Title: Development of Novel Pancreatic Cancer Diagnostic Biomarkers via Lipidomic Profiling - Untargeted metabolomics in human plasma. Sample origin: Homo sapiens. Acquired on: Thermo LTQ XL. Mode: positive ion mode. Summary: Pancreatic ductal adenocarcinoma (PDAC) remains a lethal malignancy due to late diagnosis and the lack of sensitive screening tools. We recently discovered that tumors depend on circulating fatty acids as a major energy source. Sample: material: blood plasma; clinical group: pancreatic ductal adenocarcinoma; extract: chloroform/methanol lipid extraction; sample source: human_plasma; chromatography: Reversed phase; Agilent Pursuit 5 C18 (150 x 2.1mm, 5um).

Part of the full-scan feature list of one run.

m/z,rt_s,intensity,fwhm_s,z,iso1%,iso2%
152.946,10,3.3e5,13,-,-,-
152.946,30,3.3e5,13,-,-,-
121.121,36,3.3e7,6,-,-,-
152.946,44,3.5e5,7,-,-,-
103.111,61,2.2e7,41,-,-,-
121.121,63,4.7e7,29,-,-,-
103.111,63,2.1e7,3,-,-,-
80.947,66,1.5e6,4,-,-,-
96.921,66,9.5e5,2,-,-,-
279.218,66,1.6e7,8,2,39,-
203.052,66,7.7e6,11,-,-,-
258.213,66,7.5e6,8,2,37,-
116.070,66,1.5e6,10,-,-,-
557.428,67,3.8e6,3,-,-,-
515.418,67,2.4e6,2,-,-,-
281.171,67,2.4e6,18,-,-,-
83.046,67,6.8e6,12,-,-,-
216.922,67,1.2e6,2,-,-,-
219.025,69,3.5e6,10,-,-,-
115.036,69,1.1e6,11,-,-,-
90.976,73,3.6e6,11,-,-,-
158.963,73,3.1e6,11,-,-,-
226.950,73,2.7e6,10,-,-,-
118.086,73,2.5e6,14,-,-,-
242.924,73,1.8e6,9,-,-,-
106.950,73,1.6e6,10,-,-,-
174.937,73,1.1e6,6,-,-,-
157.083,76,1.6e6,18,-,-,-
132.101,77,5.6e6,16,-,-,-
166.085,77,1.7e6,15,-,-,-
245.135,79,1.8e6,3,-,-,-
414.214,81,7.0e5,2,-,-,-
145.016,84,1.3e6,90,-,-,-
357.125,85,1.2e6,3,-,-,-
229.140,88,3.2e6,11,-,-,-
207.158,89,2.6e6,5,-,-,-
224.185,89,1.1e6,3,-,-,-
359.202,90,2.1e6,5,-,-,-
391.228,90,1.8e6,5,-,-,-
414.213,90,7.7e5,7,-,-,-
241.154,96,1.1e6,4,-,-,-
405.244,97,1.4e6,5,-,-,-
373.218,97,1.1e6,3,-,-,-
121.122,101,3.7e7,23,1,7,-
79.075,101,3.8e6,111,-,-,-
104.114,101,1.2e6,148,-,-,-
376.257,101,3.5e7,9,1,23,2
393.284,101,2.4e7,15,1,23,-
398.239,101,9.2e6,19,1,21,-
103.111,103,1.7e7,159,-,-,-
61.064,103,1.0e7,133,-,-,-
421.315,105,6.1e5,7,-,-,-
419.259,108,6.8e5,4,-,-,-
394.257,118,4.2e5,7,-,-,-
185.116,120,4.1e5,39,-,-,-
149.116,120,4.5e5,40,-,-,-
205.074,121,1.4e6,88,-,-,-
260.192,121,5.6e5,31,-,-,-
189.096,121,3.9e5,18,-,-,-
157.083,126,6.9e5,55,-,-,-
316.247,126,4.6e5,5,-,-,-
195.035,134,4.6e5,39,-,-,-
299.199,134,4.1e5,7,-,-,-
83.046,138,6.1e5,18,-,-,-
260.236,140,6.5e5,6,-,-,-
260.201,140,6.1e5,6,-,-,-
135.101,142,1.3e6,155,-,-,-
249.181,142,3.9e5,7,-,-,-
339.191,145,4.5e5,5,-,-,-
244.226,145,4.2e5,7,-,-,-
199.168,145,5.9e5,44,-,-,-
299.199,145,5.8e5,6,-,-,-
219.194,151,6.1e5,5,-,-,-
185.116,153,3.5e5,2,-,-,-
185.116,160,4.4e5,3,-,-,-
274.273,163,6.7e5,4,-,-,-
336.252,164,6.3e5,8,-,-,-
301.215,166,4.2e6,8,1,20,-
341.207,166,1.8e6,10,-,-,-
325.215,167,1.6e6,15,-,-,-
360.251,167,7.3e5,5,-,-,-
313.142,171,1.1e6,4,-,-,-
259.189,172,1.6e7,7,1,16,-
281.171,172,5.7e6,7,-,-,-
288.288,172,5.5e6,12,1,17,-
276.216,172,1.5e6,6,-,-,-
185.116,172,1.3e6,7,-,-,-
149.022,175,1.4e6,6,-,-,-
279.158,175,6.5e6,7,1,16,-
301.140,175,3.1e6,7,-,-,-
205.084,175,2.0e6,7,-,-,-
365.207,177,1.9e6,6,-,-,-
360.251,177,2.3e6,6,-,-,-
325.215,178,9.7e5,4,-,-,-
205.074,179,8.7e5,15,-,-,-
145.016,179,6.9e5,13,-,-,-
200.200,182,8.3e5,3,-,-,-
393.310,183,3.1e7,6,1,26,3
415.291,183,2.3e6,6,-,-,-
295.225,186,9.6e5,6,-,-,-
378.262,186,7.1e5,4,-,-,-
288.288,190,3.9e6,10,1,18,-
279.230,190,1.1e6,6,-,-,-
290.283,192,3.4e6,9,-,-,-
273.205,193,7.6e5,3,-,-,-
199.168,196,1.3e7,5,1,13,-
287.220,196,1.2e7,5,1,17,-
304.247,196,8.2e6,5,1,16,-
309.202,196,6.9e6,6,1,16,-
111.116,196,2.7e6,5,-,-,-
121.121,199,2.9e7,20,-,-,-
247.226,199,1.1e6,3,-,-,-
157.083,199,5.0e5,8,-,-,-
260.192,200,6.6e5,27,-,-,-
329.257,202,9.4e5,4,-,-,-
149.116,204,3.8e5,6,-,-,-
468.306,207,2.2e6,4,1,22,-
490.288,207,4.7e5,2,-,-,-
542.321,208,1.7e6,5,-,-,-
301.215,210,5.1e6,4,1,18,-
323.197,210,2.5e6,4,-,-,-
318.241,210,2.2e6,4,-,-,-
285.241,210,5.4e5,3,-,-,-
303.230,212,1.1e6,4,-,-,-
343.222,212,6.5e5,2,-,-,-
315.230,215,5.0e5,2,-,-,-
149.116,215,3.4e5,3,-,-,-
494.322,216,4.8e6,4,1,25,-
516.304,216,7.8e5,4,-,-,-
121.121,220,2.6e7,12,-,-,-
228.231,220,1.3e6,4,-,-,-
542.320,220,4.5e5,2,-,-,-
568.337,222,1.6e6,5,1,32,-
482.322,224,4.9e5,2,-,-,-
544.337,224,2.4e6,5,1,28,-
526.290,224,3.8e5,2,-,-,-
200.200,226,1.4e6,5,-,-,-
520.337,227,1.1e7,5,1,27,-
542.319,227,8.4e5,5,-,-,-
303.231,228,7.7e6,4,1,22,-
325.212,228,1.7e6,4,-,-,-
320.257,228,1.6e6,4,-,-,-
285.220,228,1.1e6,4,-,-,-
267.209,228,7.3e5,3,-,-,-
344.257,233,8.0e6,3,1,23,-
327.230,233,5.4e6,3,1,23,-
349.212,233,2.6e6,3,-,-,-
316.319,233,2.1e6,6,-,-,-
546.352,235,7.0e5,3,-,-,-
121.121,235,2.5e7,10,-,-,-
518.319,237,1.5e6,8,1,25,-
496.337,238,3.5e7,6,1,27,4
280.262,242,1.1e6,6,-,-,-
242.246,243,6.7e5,4,-,-,-
522.353,245,1.0e7,5,1,27,4
544.335,245,7.9e5,5,-,-,-
372.309,246,1.1e6,4,-,-,-
121.121,247,2.5e7,45,-,-,-
343.319,247,1.2e6,13,-,-,-
214.252,247,1.0e6,6,-,-,-
331.283,247,6.5e5,7,-,-,-
325.309,248,2.1e6,13,-,-,-
480.343,249,3.8e6,4,1,24,-
278.244,250,8.4e5,3,-,-,-
256.262,250,1.0e7,4,1,16,-
510.353,251,1.8e6,4,-,-,-
482.358,253,4.2e6,4,1,23,-
282.278,255,1.9e7,5,1,19,-
304.260,255,2.3e6,4,-,-,-
228.231,257,1.7e7,4,1,16,-
270.278,257,1.1e6,2,-,-,-
346.273,257,4.1e6,4,-,-,-
351.228,257,9.9e5,2,-,-,-
508.374,258,1.4e6,4,-,-,-
353.264,258,9.5e5,14,-,-,-
331.283,259,6.7e5,3,-,-,-
230.247,260,2.1e6,10,-,-,-
316.319,260,8.9e5,6,-,-,-
283.273,261,6.7e6,3,1,17,-
374.324,261,8.5e5,3,-,-,-
135.101,261,6.7e5,19,-,-,-
546.350,263,4.4e6,3,1,28,-
524.368,264,1.5e7,6,1,28,5
199.168,264,3.6e5,6,-,-,-
298.309,268,2.5e6,3,1,17,-
318.314,269,6.9e5,8,-,-,-
270.278,272,7.5e6,4,1,18,-
242.246,272,3.2e6,4,1,17,-
297.288,275,6.8e5,2,-,-,-
195.035,275,3.0e5,8,-,-,-
284.293,277,9.5e6,3,1,18,-
306.275,277,2.7e6,3,-,-,-
413.264,278,6.0e6,5,1,26,-
149.022,279,1.5e6,4,-,-,-
391.282,279,2.3e7,5,1,25,-
473.315,281,1.9e6,3,-,-,-
310.309,281,1.1e7,3,1,21,-
371.314,281,3.7e6,4,-,-,-
332.290,281,2.1e6,3,-,-,-
510.389,281,1.7e6,3,-,-,-
